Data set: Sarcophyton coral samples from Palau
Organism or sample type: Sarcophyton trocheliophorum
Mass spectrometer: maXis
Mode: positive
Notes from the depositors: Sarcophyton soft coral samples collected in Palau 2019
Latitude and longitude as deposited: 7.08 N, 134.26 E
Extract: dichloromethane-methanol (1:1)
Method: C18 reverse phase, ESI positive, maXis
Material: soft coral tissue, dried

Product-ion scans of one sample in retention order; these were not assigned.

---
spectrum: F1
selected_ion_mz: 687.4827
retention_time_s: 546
ions:
- [687.4817, 100]
- [625.4417, 23]
- [369.1943, 22]
- [685.4636, 20]
- [169.9718, 15]
- [626.4417, 12]
- [627.4530, 11]
- [370.1982, 9]
- [371.2112, 5]
- [432.2472, 5]
- [355.1727, 5]
- [684.4559, 4]
- [684.5833, 4]
- [368.2454, 4]
- [151.9585, 4]
- [133.0730, 3]
- [684.5039, 3]
- [341.1973, 2]

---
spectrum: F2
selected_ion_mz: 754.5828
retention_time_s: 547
ions:
- [237.0820, 100]
- [613.5554, 27]
- [687.4830, 18]
- [361.2629, 17]
- [614.5573, 13]
- [518.4877, 12]
- [138.0031, 12]
- [184.0501, 9]
- [238.0864, 9]
- [500.4789, 8]
- [688.4868, 7]
- [519.4910, 7]
- [392.2834, 6]
- [362.2654, 5]
- [615.5589, 4]
- [119.0550, 4]
- [349.1906, 3]
- [752.6111, 3]

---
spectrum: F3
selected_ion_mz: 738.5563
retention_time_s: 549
ions:
- [361.2643, 100]
- [184.0504, 73]
- [260.2202, 49]
- [280.2473, 38]
- [613.5538, 36]
- [376.2892, 35]
- [182.0346, 27]
- [243.1942, 25]
- [278.2336, 23]
- [558.4858, 22]
- [362.2720, 20]
- [261.2240, 20]
- [123.0857, 19]
- [522.4620, 16]
- [203.1581, 14]
- [736.5431, 14]
- [540.4774, 14]
- [394.3266, 13]

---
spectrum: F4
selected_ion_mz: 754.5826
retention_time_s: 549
ions:
- [237.0817, 100]
- [613.5536, 35]
- [361.2618, 27]
- [614.5558, 17]
- [687.4838, 14]
- [138.0034, 12]
- [184.0504, 11]
- [518.4899, 10]
- [238.0880, 10]
- [519.4904, 8]
- [349.1897, 8]
- [500.4766, 8]
- [362.2650, 7]
- [392.2828, 7]
- [611.5371, 6]
- [688.4799, 5]
- [203.1594, 5]
- [615.5616, 5]

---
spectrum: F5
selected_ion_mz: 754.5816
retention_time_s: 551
ions:
- [237.0814, 100]
- [613.5553, 45]
- [361.2620, 24]
- [687.4824, 20]
- [184.0507, 20]
- [614.5617, 17]
- [518.4880, 15]
- [138.0022, 14]
- [392.2823, 11]
- [362.2641, 10]
- [500.4791, 8]
- [519.4936, 8]
- [688.4811, 7]
- [238.0853, 7]
- [330.2674, 6]
- [349.1872, 6]
- [751.5556, 6]
- [615.5603, 5]

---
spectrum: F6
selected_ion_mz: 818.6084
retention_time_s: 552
ions:
- [759.5341, 100]
- [818.6079, 76]
- [760.5361, 50]
- [816.6011, 37]
- [146.9542, 33]
- [635.5378, 32]
- [184.0509, 27]
- [757.5162, 14]
- [761.5426, 13]
- [613.5540, 13]
- [636.5417, 12]
- [798.5966, 11]
- [86.0609, 8]
- [799.6017, 8]
- [758.5192, 7]
- [614.5586, 6]
- [104.0744, 5]
- [633.5231, 5]

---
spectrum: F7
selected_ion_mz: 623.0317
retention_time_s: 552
ions:
- [623.0315, 100]
- [540.0029, 76]
- [477.9846, 30]
- [558.0148, 24]
- [393.9623, 17]
- [475.9900, 15]
- [455.9818, 14]
- [413.9690, 12]
- [541.0064, 9]
- [331.9420, 8]
- [415.9649, 8]
- [289.9290, 4]
- [262.2353, 4]
- [457.9781, 4]
- [351.9516, 4]

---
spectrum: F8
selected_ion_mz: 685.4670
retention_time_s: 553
ions:
- [685.4666, 100]
- [369.1942, 16]
- [429.2180, 8]
- [625.4447, 5]
- [370.1978, 4]
- [430.2213, 2]
- [387.2059, 2]
- [626.4482, 2]
- [329.1988, 1]
- [213.1076, 1]
- [297.1719, 1]
- [315.1814, 1]
- [343.1765, 1]

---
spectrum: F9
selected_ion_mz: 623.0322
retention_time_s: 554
ions:
- [623.0318, 100]
- [540.0045, 72]
- [477.9851, 27]
- [558.0145, 26]
- [393.9625, 15]
- [475.9891, 13]
- [455.9811, 13]
- [413.9707, 11]
- [415.9670, 10]
- [541.0068, 8]
- [331.9426, 7]
- [351.9500, 6]
- [457.9778, 5]
- [289.9283, 5]
- [262.2362, 5]
- [559.0172, 4]

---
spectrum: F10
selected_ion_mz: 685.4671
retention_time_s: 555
ions:
- [685.4669, 100]
- [369.1943, 23]
- [429.2181, 10]
- [625.4439, 6]
- [370.1983, 5]
- [626.4481, 3]
- [387.2054, 3]
- [430.2214, 3]
- [329.1990, 2]
- [213.1064, 1]
- [297.1716, 1]
- [371.2018, 1]
- [189.1051, 1]
- [343.1772, 1]

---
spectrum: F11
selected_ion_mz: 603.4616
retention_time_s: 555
ions:
- [329.1994, 100]
- [213.1074, 83]
- [197.0751, 81]
- [279.1591, 77]
- [297.1712, 69]
- [195.0950, 47]
- [253.1421, 38]
- [169.0764, 38]
- [311.1883, 34]
- [171.0925, 27]
- [347.2117, 25]
- [330.2036, 23]
- [237.1453, 23]
- [187.0892, 20]
- [137.0690, 19]
- [245.1350, 19]
- [231.1191, 19]
- [185.0734, 18]

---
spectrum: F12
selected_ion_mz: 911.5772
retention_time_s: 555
ions:
- [911.5767, 100]
- [659.3623, 6]
- [655.3320, 2]
- [660.3638, 1]
- [313.2604, 1]
- [749.5243, 1]
- [104.0732, 1]
- [314.2628, 1]
- [497.3044, 1]
- [656.3360, 1]

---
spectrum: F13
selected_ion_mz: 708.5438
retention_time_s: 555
ions:
- [355.1782, 100]
- [297.1700, 24]
- [329.1990, 22]
- [705.4920, 16]
- [195.0942, 16]
- [339.1802, 16]
- [347.2095, 15]
- [705.5862, 14]
- [315.1825, 13]
- [705.4511, 13]
- [330.2067, 13]
- [706.5146, 13]
- [706.5742, 12]
- [389.2590, 11]
- [159.0902, 9]
- [84.9921, 9]
- [165.0647, 9]
- [197.0727, 9]

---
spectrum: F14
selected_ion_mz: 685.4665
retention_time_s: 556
ions:
- [685.4666, 100]
- [369.1942, 21]
- [429.2182, 11]
- [625.4442, 6]
- [370.1974, 5]
- [387.2069, 3]
- [430.2210, 3]
- [626.4482, 3]
- [297.1726, 2]
- [329.2001, 1]
- [371.2072, 1]
- [213.1068, 1]
- [231.1193, 1]
- [388.2105, 1]
- [627.4512, 1]
- [85.0297, 1]
- [682.5974, 1]
- [169.9700, 1]

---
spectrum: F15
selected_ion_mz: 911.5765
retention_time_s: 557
ions:
- [911.5754, 100]
- [659.3618, 6]
- [655.3295, 3]
- [104.0746, 3]
- [660.3684, 2]
- [184.0511, 2]
- [749.5218, 2]
- [685.4683, 1]
- [518.3464, 1]
- [908.6942, 1]
- [687.4926, 1]
- [656.3305, 1]
- [909.7062, 1]
- [639.2867, 1]
- [305.9718, 1]
- [313.2612, 1]
- [683.5244, 1]
- [415.1666, 1]

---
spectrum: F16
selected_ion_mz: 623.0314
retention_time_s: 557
ions:
- [623.0317, 100]
- [540.0031, 88]
- [477.9846, 35]
- [558.0146, 28]
- [393.9625, 18]
- [475.9885, 17]
- [455.9811, 16]
- [413.9705, 12]
- [541.0056, 11]
- [415.9628, 9]
- [331.9432, 8]
- [457.9784, 6]
- [351.9512, 6]
- [289.9289, 4]
- [621.4117, 4]

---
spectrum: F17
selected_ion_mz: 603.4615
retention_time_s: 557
ions:
- [213.1077, 100]
- [197.0758, 90]
- [329.1995, 85]
- [297.1722, 81]
- [279.1588, 78]
- [601.4464, 51]
- [253.1402, 51]
- [311.1873, 51]
- [195.0948, 44]
- [171.0935, 42]
- [169.0772, 33]
- [330.2021, 32]
- [347.2106, 30]
- [237.1451, 30]
- [603.4645, 28]
- [298.1743, 26]
- [245.1362, 26]
- [185.0732, 25]

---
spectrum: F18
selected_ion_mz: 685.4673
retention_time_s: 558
ions:
- [685.4666, 100]
- [369.1949, 21]
- [429.2183, 11]
- [625.4469, 6]
- [370.1976, 5]
- [626.4495, 3]
- [387.2044, 3]
- [430.2224, 3]
- [371.2076, 1]
- [297.1693, 1]
- [329.1962, 1]
- [682.5978, 1]
- [213.1093, 1]
- [169.9712, 1]
- [627.4567, 1]
- [343.1790, 1]
- [169.0764, 1]
- [388.2054, 1]

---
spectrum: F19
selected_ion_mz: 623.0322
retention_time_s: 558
ions:
- [623.0314, 100]
- [540.0033, 83]
- [477.9849, 28]
- [558.0143, 26]
- [475.9881, 18]
- [393.9622, 16]
- [455.9805, 13]
- [541.0070, 12]
- [413.9697, 10]
- [331.9429, 9]
- [415.9648, 9]
- [351.9506, 6]
- [355.1772, 6]
- [289.9283, 5]
- [457.9757, 5]

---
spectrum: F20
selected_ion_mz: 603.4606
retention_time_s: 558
ions:
- [601.4725, 100]
- [600.4705, 73]
- [197.0757, 46]
- [329.1987, 45]
- [279.1625, 39]
- [213.1065, 38]
- [225.0567, 33]
- [169.0783, 31]
- [297.1707, 28]
- [601.5426, 27]
- [545.3776, 23]
- [205.0993, 22]
- [347.2130, 21]
- [493.2850, 20]
- [315.1827, 20]
- [600.4176, 20]
- [311.1851, 19]
- [261.1477, 19]

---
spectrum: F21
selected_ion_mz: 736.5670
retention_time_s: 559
ions:
- [361.2641, 100]
- [184.0512, 49]
- [182.0341, 30]
- [376.2885, 29]
- [362.2679, 24]
- [203.1591, 20]
- [613.5500, 17]
- [432.3192, 11]
- [611.5403, 10]
- [119.0538, 10]
- [307.2883, 10]
- [269.2119, 9]
- [377.2905, 7]
- [133.0718, 7]
- [131.0562, 6]
- [433.3160, 6]
- [734.5475, 5]
- [468.2817, 5]

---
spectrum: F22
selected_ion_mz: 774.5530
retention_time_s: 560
ions:
- [774.5521, 100]
- [184.0504, 14]
- [612.4978, 1]
- [346.2625, 1]
- [185.0548, 1]
- [518.4936, 1]
- [613.5018, 1]
- [771.5151, 1]
- [262.2371, 1]
- [772.6290, 1]
- [347.2651, 1]

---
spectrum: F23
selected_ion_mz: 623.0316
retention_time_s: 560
ions:
- [623.0318, 100]
- [540.0025, 79]
- [355.1778, 45]
- [477.9837, 30]
- [558.0144, 26]
- [475.9899, 15]
- [393.9615, 14]
- [455.9821, 14]
- [356.1820, 10]
- [541.0059, 10]
- [415.9638, 10]
- [413.9703, 9]
- [331.9412, 7]
- [351.9494, 6]
- [457.9741, 5]
- [289.9290, 4]
- [353.9449, 4]
- [478.9824, 4]

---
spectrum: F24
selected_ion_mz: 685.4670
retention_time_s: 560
ions:
- [685.4662, 100]
- [429.2184, 28]
- [369.1938, 12]
- [430.2226, 8]
- [625.4415, 4]
- [682.6030, 3]
- [370.1977, 3]
- [387.2058, 2]
- [626.4472, 2]
- [683.6077, 2]
- [371.2088, 2]
- [301.2036, 1]
- [432.2462, 1]
- [431.2234, 1]
- [683.4865, 1]
- [627.4598, 1]
- [163.0851, 1]
- [329.2007, 1]

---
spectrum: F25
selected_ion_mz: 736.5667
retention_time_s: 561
ions:
- [361.2638, 100]
- [182.0338, 34]
- [184.0508, 31]
- [376.2890, 30]
- [362.2667, 28]
- [432.3196, 16]
- [280.2472, 15]
- [613.5559, 15]
- [257.2094, 15]
- [203.1572, 13]
- [133.0732, 13]
- [274.2374, 12]
- [736.5637, 11]
- [614.5601, 10]
- [554.4929, 9]
- [260.2215, 9]
- [307.2846, 9]
- [119.0545, 9]

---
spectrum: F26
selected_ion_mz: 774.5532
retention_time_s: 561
ions:
- [774.5533, 100]
- [184.0506, 30]
- [518.4872, 3]
- [185.0540, 2]
- [500.4814, 2]
- [346.2607, 2]
- [612.4976, 2]
- [772.6221, 2]
- [262.2369, 1]

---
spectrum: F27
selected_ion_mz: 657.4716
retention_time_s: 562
ions:
- [597.4484, 100]
- [341.1984, 72]
- [598.4512, 39]
- [657.4698, 29]
- [342.2006, 17]
- [514.4962, 15]
- [532.5055, 13]
- [655.4584, 10]
- [323.1866, 10]
- [599.4568, 9]
- [276.2547, 9]
- [518.4886, 8]
- [654.5630, 7]
- [327.2175, 7]
- [655.5680, 7]
- [334.2991, 6]
- [534.4866, 6]
- [262.2363, 5]

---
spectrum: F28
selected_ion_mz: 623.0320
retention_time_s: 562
ions:
- [623.0317, 100]
- [540.0032, 84]
- [477.9852, 32]
- [558.0142, 23]
- [475.9890, 19]
- [393.9625, 16]
- [455.9829, 14]
- [413.9706, 14]
- [415.9665, 11]
- [541.0049, 8]
- [331.9428, 8]
- [351.9504, 7]
- [353.9450, 4]
- [355.1783, 4]
- [289.9280, 4]
- [457.9797, 4]

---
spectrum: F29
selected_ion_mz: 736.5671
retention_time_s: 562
ions:
- [361.2635, 100]
- [182.0343, 36]
- [376.2888, 31]
- [184.0490, 30]
- [362.2669, 26]
- [432.3158, 17]
- [613.5549, 17]
- [307.2868, 14]
- [203.1586, 14]
- [119.0553, 9]
- [135.0883, 8]
- [468.2818, 8]
- [105.0375, 7]
- [175.1250, 7]
- [718.5524, 7]
- [611.5394, 7]
- [159.0912, 6]
- [161.1066, 6]

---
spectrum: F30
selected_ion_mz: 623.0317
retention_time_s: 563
ions:
- [623.0319, 100]
- [540.0040, 90]
- [477.9845, 33]
- [558.0145, 30]
- [475.9891, 20]
- [393.9633, 20]
- [455.9825, 18]
- [415.9660, 15]
- [331.9427, 12]
- [413.9704, 12]
- [541.0055, 9]
- [351.9522, 6]
- [289.9285, 5]
- [457.9778, 5]
- [329.9474, 5]
- [291.9250, 4]
- [373.9575, 4]
- [478.9883, 4]

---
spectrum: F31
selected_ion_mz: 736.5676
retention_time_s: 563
ions:
- [361.2642, 100]
- [182.0343, 29]
- [376.2888, 25]
- [184.0507, 25]
- [362.2687, 22]
- [432.3184, 15]
- [203.1580, 14]
- [613.5529, 14]
- [269.2113, 8]
- [377.2917, 7]
- [307.2865, 6]
- [107.0547, 6]
- [614.5610, 6]
- [121.0707, 6]
- [733.5143, 5]
- [611.5403, 5]
- [734.5314, 5]
- [119.0534, 5]

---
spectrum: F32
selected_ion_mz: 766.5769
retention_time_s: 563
ions:
- [184.0503, 100]
- [707.5006, 33]
- [321.3030, 31]
- [766.5753, 25]
- [708.5031, 16]
- [709.5107, 10]
- [146.9541, 10]
- [322.3066, 10]
- [361.2653, 9]
- [583.5065, 9]
- [561.5219, 7]
- [185.0530, 7]
- [362.2682, 5]
- [124.9704, 4]
- [406.2989, 3]
- [764.6032, 3]

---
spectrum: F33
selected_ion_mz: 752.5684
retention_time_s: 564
ions:
- [361.2630, 100]
- [237.0816, 58]
- [613.5513, 56]
- [280.2491, 44]
- [184.0503, 35]
- [274.2390, 30]
- [614.5610, 28]
- [257.2098, 24]
- [392.2832, 23]
- [554.4875, 21]
- [376.3095, 20]
- [363.2037, 19]
- [687.4724, 18]
- [363.2769, 18]
- [203.1597, 16]
- [275.2203, 16]
- [362.2719, 16]
- [138.0043, 15]

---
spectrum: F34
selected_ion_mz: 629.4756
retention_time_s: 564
ions:
- [629.4752, 100]
- [373.2260, 37]
- [627.4393, 9]
- [374.2295, 9]
- [343.2143, 6]
- [626.5339, 4]
- [341.1979, 2]
- [626.4391, 2]
- [627.5231, 2]
- [325.2047, 2]
- [357.1953, 1]
- [342.2032, 1]
- [339.1830, 1]
- [371.2050, 1]

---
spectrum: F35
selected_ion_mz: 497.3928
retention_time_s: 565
ions:
- [497.3929, 100]
- [309.0895, 1]
- [365.1576, 1]
- [494.5677, 1]
- [495.5629, 1]
- [107.0549, 1]
- [253.0211, 1]
- [310.0926, 1]

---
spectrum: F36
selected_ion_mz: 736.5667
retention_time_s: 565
ions:
- [361.2637, 100]
- [182.0340, 37]
- [376.2892, 35]
- [362.2677, 32]
- [184.0508, 22]
- [432.3173, 21]
- [203.1573, 15]
- [307.2862, 13]
- [613.5573, 12]
- [119.0544, 10]
- [611.5389, 10]
- [269.2091, 8]
- [107.0530, 8]
- [377.2910, 7]
- [135.0874, 7]
- [161.1080, 6]
- [718.5531, 6]
- [133.0732, 6]

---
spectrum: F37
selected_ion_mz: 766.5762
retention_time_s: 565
ions:
- [184.0504, 100]
- [707.5012, 33]
- [321.3031, 24]
- [766.5725, 21]
- [708.5046, 15]
- [146.9553, 12]
- [361.2650, 11]
- [561.5250, 9]
- [583.5062, 8]
- [709.5122, 7]
- [322.3073, 5]
- [163.9850, 4]
- [710.5233, 4]
- [185.0542, 4]
- [85.0656, 3]
- [584.5099, 3]
- [562.5303, 3]
- [362.2692, 3]

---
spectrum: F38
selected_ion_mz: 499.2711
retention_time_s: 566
ions:
- [499.2706, 100]
- [497.3914, 43]
- [485.3289, 4]
- [184.8667, 3]
- [497.3066, 2]
- [107.0534, 2]
- [136.0192, 2]
- [284.8013, 2]
- [293.1201, 2]
- [181.0587, 2]
- [245.1284, 2]
- [185.1088, 2]
- [262.2328, 2]
- [104.9369, 2]

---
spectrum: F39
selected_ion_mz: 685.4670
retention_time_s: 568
ions:
- [685.4667, 100]
- [369.1946, 21]
- [429.2181, 19]
- [370.1972, 6]
- [625.4437, 5]
- [430.2203, 5]
- [626.4478, 3]
- [387.2054, 2]
- [627.4555, 1]
- [431.2278, 1]
- [682.5984, 1]
- [213.1071, 1]
- [329.2004, 1]
- [187.0880, 1]

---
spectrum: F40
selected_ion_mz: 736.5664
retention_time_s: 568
ions:
- [361.2630, 100]
- [362.2675, 36]
- [182.0353, 29]
- [376.2883, 27]
- [432.3167, 18]
- [203.1587, 16]
- [184.0502, 15]
- [269.2097, 11]
- [307.2882, 10]
- [613.5564, 10]
- [377.2968, 8]
- [734.5274, 8]
- [119.0549, 7]
- [363.2694, 7]
- [107.0545, 6]
- [468.2825, 6]
- [133.0748, 6]
- [733.4928, 5]

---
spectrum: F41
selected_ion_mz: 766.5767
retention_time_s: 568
ions:
- [184.0504, 100]
- [707.5043, 36]
- [766.5762, 24]
- [321.3030, 20]
- [708.5010, 16]
- [146.9544, 15]
- [361.2644, 15]
- [583.5071, 10]
- [709.5096, 9]
- [322.3072, 6]
- [561.5212, 5]
- [406.3035, 5]
- [185.0523, 4]
- [86.0605, 4]
- [507.1647, 4]
- [124.9708, 3]
- [584.5088, 3]

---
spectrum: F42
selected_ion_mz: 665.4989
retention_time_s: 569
ions:
- [558.4826, 100]
- [665.4995, 84]
- [147.9871, 84]
- [540.4727, 76]
- [559.4861, 36]
- [541.4756, 31]
- [163.0510, 25]
- [663.4680, 18]
- [538.5154, 18]
- [213.1075, 16]
- [560.4980, 14]
- [329.1980, 12]
- [315.1814, 12]
- [297.1707, 12]
- [542.4836, 12]
- [662.4617, 10]
- [197.0768, 10]
- [279.1609, 9]

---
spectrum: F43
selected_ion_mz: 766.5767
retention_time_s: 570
ions:
- [184.0505, 100]
- [707.4983, 32]
- [766.5730, 23]
- [708.5056, 20]
- [321.3026, 19]
- [146.9554, 18]
- [361.2627, 10]
- [561.5194, 8]
- [709.5117, 7]
- [322.3047, 7]
- [583.5032, 4]
- [185.0529, 4]
- [562.5247, 4]
- [86.0604, 4]
- [710.5140, 3]
- [563.5382, 3]

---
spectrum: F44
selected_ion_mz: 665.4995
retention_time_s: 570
ions:
- [665.4999, 100]
- [558.4846, 79]
- [147.9866, 74]
- [540.4710, 63]
- [541.4720, 36]
- [559.4861, 32]
- [542.4844, 18]
- [129.9733, 18]
- [538.5121, 14]
- [560.4997, 11]
- [537.5044, 10]
- [663.4373, 10]
- [500.4800, 8]
- [375.2404, 8]
- [261.0940, 8]
- [622.0239, 7]
- [175.0883, 7]
- [662.4786, 7]

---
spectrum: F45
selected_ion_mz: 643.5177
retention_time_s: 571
ions:
- [500.4789, 100]
- [518.4896, 94]
- [262.2368, 66]
- [501.4818, 39]
- [519.4930, 35]
- [280.2490, 24]
- [263.2397, 16]
- [520.5029, 15]
- [502.4911, 14]
- [264.2516, 10]
- [355.2146, 7]
- [641.4526, 6]
- [281.2511, 5]
- [583.4324, 5]
- [256.2461, 5]
- [95.0509, 4]
- [334.2967, 4]
- [109.0693, 3]

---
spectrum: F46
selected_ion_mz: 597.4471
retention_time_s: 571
ions:
- [597.4468, 100]
- [595.4299, 31]
- [341.1967, 17]
- [343.2128, 8]
- [594.4257, 7]
- [339.1830, 7]
- [342.2000, 3]
- [296.2805, 2]
- [133.0709, 2]
- [337.1734, 2]
- [344.2136, 1]
- [272.0952, 1]
- [171.0926, 1]
- [581.4576, 1]
- [157.0732, 1]
- [121.0711, 1]
- [340.1854, 1]
- [173.1060, 1]

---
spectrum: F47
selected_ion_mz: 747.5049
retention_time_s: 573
ions:
- [184.0505, 100]
- [747.5047, 75]
- [497.3043, 11]
- [185.0540, 7]
- [491.2587, 5]
- [744.5929, 5]
- [498.3078, 3]
- [745.5961, 3]

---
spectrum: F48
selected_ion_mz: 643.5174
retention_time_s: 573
ions:
- [500.4788, 100]
- [518.4897, 96]
- [262.2366, 68]
- [501.4826, 40]
- [519.4932, 38]
- [280.2491, 26]
- [502.4906, 19]
- [520.5045, 18]
- [263.2401, 16]
- [264.2534, 10]
- [343.2125, 8]
- [641.4701, 7]
- [641.4327, 7]
- [281.2534, 6]
- [256.2466, 5]
- [521.5080, 4]
- [503.4940, 4]
- [325.2012, 4]

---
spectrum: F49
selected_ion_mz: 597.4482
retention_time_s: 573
ions:
- [597.4468, 100]
- [595.4312, 37]
- [594.4185, 31]
- [341.1959, 14]
- [343.2140, 10]
- [339.1813, 8]
- [355.1783, 4]
- [579.4346, 4]
- [342.2019, 3]
- [344.2126, 3]
- [340.1855, 2]
- [595.5198, 2]
- [338.1722, 2]
- [133.0700, 2]
- [580.4343, 2]
- [595.2836, 2]
- [581.3990, 2]
- [537.3995, 2]

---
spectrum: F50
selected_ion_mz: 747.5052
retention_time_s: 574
ions:
- [184.0505, 100]
- [747.5053, 78]
- [497.3049, 15]
- [491.2569, 6]
- [185.0539, 6]
- [498.3087, 5]
- [744.5947, 4]

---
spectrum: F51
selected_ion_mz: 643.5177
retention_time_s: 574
ions:
- [518.4896, 100]
- [500.4784, 98]
- [262.2364, 65]
- [501.4812, 42]
- [519.4937, 39]
- [280.2491, 26]
- [520.5026, 25]
- [502.4911, 20]
- [641.4199, 18]
- [355.1777, 13]
- [343.2126, 13]
- [263.2403, 12]
- [264.2527, 12]
- [281.2514, 8]
- [503.4959, 6]
- [325.2004, 5]
- [256.2477, 5]
- [334.3013, 5]

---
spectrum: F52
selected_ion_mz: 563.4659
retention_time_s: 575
ions:
- [313.2609, 100]
- [307.2136, 29]
- [149.1064, 28]
- [233.1723, 24]
- [215.1593, 24]
- [310.3004, 24]
- [314.2653, 23]
- [135.0887, 19]
- [282.2655, 14]
- [561.4066, 14]
- [561.4445, 14]
- [560.5175, 11]
- [299.2950, 10]
- [264.2531, 8]
- [159.0903, 7]
- [205.1737, 7]
- [95.0526, 7]
- [123.0866, 7]

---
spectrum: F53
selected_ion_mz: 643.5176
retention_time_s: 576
ions:
- [518.4900, 100]
- [500.4785, 96]
- [262.2368, 68]
- [501.4824, 41]
- [519.4937, 31]
- [280.2485, 29]
- [641.4196, 24]
- [520.5049, 21]
- [502.4935, 20]
- [355.1769, 17]
- [263.2404, 16]
- [264.2516, 15]
- [356.1844, 6]
- [109.0686, 6]
- [281.2529, 5]
- [521.5043, 5]
- [95.0507, 5]
- [256.2464, 5]

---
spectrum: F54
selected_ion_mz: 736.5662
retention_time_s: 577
ions:
- [361.2635, 100]
- [182.0351, 35]
- [362.2670, 33]
- [376.2879, 27]
- [432.3168, 19]
- [184.0507, 14]
- [307.2875, 14]
- [203.1578, 12]
- [119.0541, 9]
- [93.0363, 8]
- [269.2101, 7]
- [133.0726, 7]
- [131.0554, 6]
- [145.0740, 6]
- [377.2899, 6]
- [611.5382, 6]
- [185.1093, 5]
- [736.5560, 5]

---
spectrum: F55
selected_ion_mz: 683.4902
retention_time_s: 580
ions:
- [333.1941, 100]
- [301.1673, 26]
- [334.1978, 24]
- [228.1401, 20]
- [165.0646, 17]
- [177.0672, 16]
- [163.0500, 16]
- [683.4817, 14]
- [368.2481, 12]
- [203.0847, 10]
- [302.1697, 9]
- [283.1573, 9]
- [151.0514, 8]
- [681.5099, 8]
- [149.0656, 7]
- [680.5839, 7]
- [191.0850, 7]
- [205.0998, 6]

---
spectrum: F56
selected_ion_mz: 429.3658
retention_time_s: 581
ions:
- [165.0663, 100]
- [177.0672, 21]
- [191.0848, 20]
- [163.0871, 18]
- [205.1022, 17]
- [429.3653, 15]
- [149.0699, 10]
- [137.0667, 8]
- [367.1803, 8]
- [219.1181, 8]
- [166.0712, 8]
- [427.2006, 7]
- [427.2961, 5]
- [233.1337, 4]
- [187.0866, 4]
- [201.1056, 4]
- [135.0538, 4]
- [175.0886, 4]

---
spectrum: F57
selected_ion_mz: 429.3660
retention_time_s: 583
ions:
- [165.0668, 100]
- [177.0675, 20]
- [429.3650, 18]
- [191.0847, 18]
- [205.1017, 16]
- [367.1780, 15]
- [427.2012, 15]
- [149.0691, 12]
- [163.0858, 12]
- [166.0690, 10]
- [219.1199, 10]
- [184.0533, 9]
- [427.2953, 9]
- [173.1059, 8]
- [187.0882, 7]
- [137.0677, 7]
- [220.1192, 7]
- [159.0923, 7]

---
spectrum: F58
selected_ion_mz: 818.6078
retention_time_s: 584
ions:
- [759.5325, 100]
- [818.6080, 73]
- [760.5368, 62]
- [184.0502, 41]
- [635.5365, 33]
- [816.6028, 26]
- [146.9556, 24]
- [636.5438, 16]
- [613.5551, 15]
- [761.5415, 12]
- [815.5704, 9]
- [681.5838, 8]
- [86.0614, 7]
- [757.5158, 7]
- [614.5549, 7]
- [798.5906, 6]
- [637.5400, 6]
- [633.5281, 5]

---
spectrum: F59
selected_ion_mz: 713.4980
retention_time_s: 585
ions:
- [713.4985, 100]
- [369.1942, 22]
- [355.1771, 12]
- [429.2188, 9]
- [653.4744, 4]
- [370.1998, 4]
- [356.1804, 3]
- [711.5403, 3]
- [654.4828, 3]
- [349.1854, 2]
- [711.4642, 2]
- [184.0515, 2]
- [456.2704, 2]
- [329.1997, 2]
- [430.2202, 2]
- [710.6271, 2]
- [189.1050, 1]
- [387.2058, 1]

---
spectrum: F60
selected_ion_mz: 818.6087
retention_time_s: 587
ions:
- [759.5326, 100]
- [818.6075, 70]
- [760.5369, 55]
- [184.0511, 42]
- [146.9545, 33]
- [635.5391, 29]
- [816.5949, 25]
- [761.5439, 17]
- [613.5551, 15]
- [636.5447, 14]
- [681.5897, 9]
- [71.0463, 6]
- [815.6471, 6]
- [614.5607, 6]
- [815.6070, 5]
- [86.0605, 5]
- [798.6070, 5]
- [757.5100, 5]
